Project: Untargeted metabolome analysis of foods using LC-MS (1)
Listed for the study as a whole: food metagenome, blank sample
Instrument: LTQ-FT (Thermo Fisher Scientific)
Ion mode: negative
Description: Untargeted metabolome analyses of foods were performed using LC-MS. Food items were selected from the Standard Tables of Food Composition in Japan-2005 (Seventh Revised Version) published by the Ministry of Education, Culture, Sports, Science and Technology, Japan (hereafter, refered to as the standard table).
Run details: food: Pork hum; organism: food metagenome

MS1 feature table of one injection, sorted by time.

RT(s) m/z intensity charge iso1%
5999 1092.748 1.5e4 1 60
6002 265.148 2.6e4 - -
6009 265.148 4.6e4 1 12
6009 533.333 2.4e4 1 26
6009 1118.788 2.3e4 1 66
6012 788.509 3.8e4 1 42
6012 595.289 1.5e4 1 29
6016 271.228 2.0e4 - -
6016 838.582 1.8e4 1 42
6018 447.297 5.3e4 1 20
6018 473.312 2.1e4 1 21
6021 463.284 6.3e4 1 25
6021 537.321 4.0e4 1 27
6021 547.350 3.0e4 1 25
6025 443.242 6.4e4 1 18
6025 715.456 4.5e4 1 40
6025 397.255 3.2e4 1 18
6025 429.245 2.4e4 1 30
6025 443.224 2.2e4 1 16
6025 411.234 1.8e4 1 19
6025 777.447 1.3e4 1 50
6038 437.268 3.9e4 - -
6057 1001.584 1.4e4 - -
6064 297.244 4.4e4 1 16
6067 594.964 1.8e4 - -
6069 697.446 5.4e4 1 39
6072 530.967 2.2e4 - -
6072 713.441 1.7e4 1 43
6077 699.461 1.9e4 1 37
6077 315.254 1.4e4 - -
6079 407.266 2.4e4 - -
6079 397.255 2.3e4 - -
6079 817.532 2.0e4 1 44
6079 771.482 1.2e4 1 52
6087 723.469 2.0e4 1 38
6087 1011.612 1.9e4 1 56
6087 454.273 1.5e4 1 14
6089 725.485 3.6e4 1 41
6091 473.312 6.4e4 1 25
6091 707.475 4.1e4 1 39
6091 303.233 2.2e4 - -
6091 687.578 2.2e4 1 39
6091 733.547 1.8e4 1 37
6091 426.302 1.7e4 - -
6091 781.511 1.6e4 1 42
6091 519.337 1.4e4 1 27
6091 688.455 1.4e4 - -
6091 701.558 1.2e4 1 36
6091 655.552 1.2e4 1 37
6094 253.254 3.0e4 1 18
6094 352.286 1.3e4 - -
6096 315.254 5.6e4 1 20
6096 723.527 2.0e4 1 35
6103 697.446 1.5e4 - -
6108 575.330 6.9e4 1 23
6108 586.469 2.4e4 1 38
6111 437.268 6.2e4 1 24
6111 429.245 1.5e4 1 21
6111 411.234 1.2e4 1 20
6113 375.254 2.8e4 1 26
6113 447.297 2.4e4 1 30
6123 717.472 4.0e4 1 36
6123 715.456 2.5e4 - -
6125 397.333 5.9e4 1 24
6125 719.488 5.1e4 1 41
6125 677.550 1.9e4 1 39
6125 773.498 1.6e4 1 46
6128 699.461 6.7e4 1 36
6128 573.324 2.4e4 1 22
6130 397.255 2.8e4 1 23
6130 495.347 1.3e4 - -
6135 747.600 1.3e4 1 47
6137 729.516 7.5e4 1 42
6137 447.333 5.8e4 1 25
6137 493.338 5.0e4 1 30
6137 623.417 3.6e4 1 42
6137 727.500 3.5e4 1 45
6137 454.274 2.8e4 - -
6137 283.264 2.4e4 1 21
6139 687.578 3.9e4 1 39
6139 687.451 3.1e4 - -
6139 519.337 1.8e4 1 32
6139 701.558 1.5e4 1 45
6139 562.956 1.4e4 - -
6141 473.312 4.8e4 1 26
6141 733.548 1.7e4 1 41
6141 807.542 1.6e4 1 39
6141 843.105 1.6e4 - -
6141 964.837 1.4e4 - -
6141 614.744 1.4e4 - -
6141 750.211 1.3e4 - -
6141 517.721 1.3e4 - -
6141 655.552 1.3e4 1 35
6141 612.651 1.2e4 - -
6141 1063.763 1.2e4 1 44
6144 713.467 1.6e4 - -
6144 565.342 1.4e4 - -
6144 962.256 1.2e4 - -
6144 427.307 1.2e4 - -
6146 783.527 2.0e4 1 48
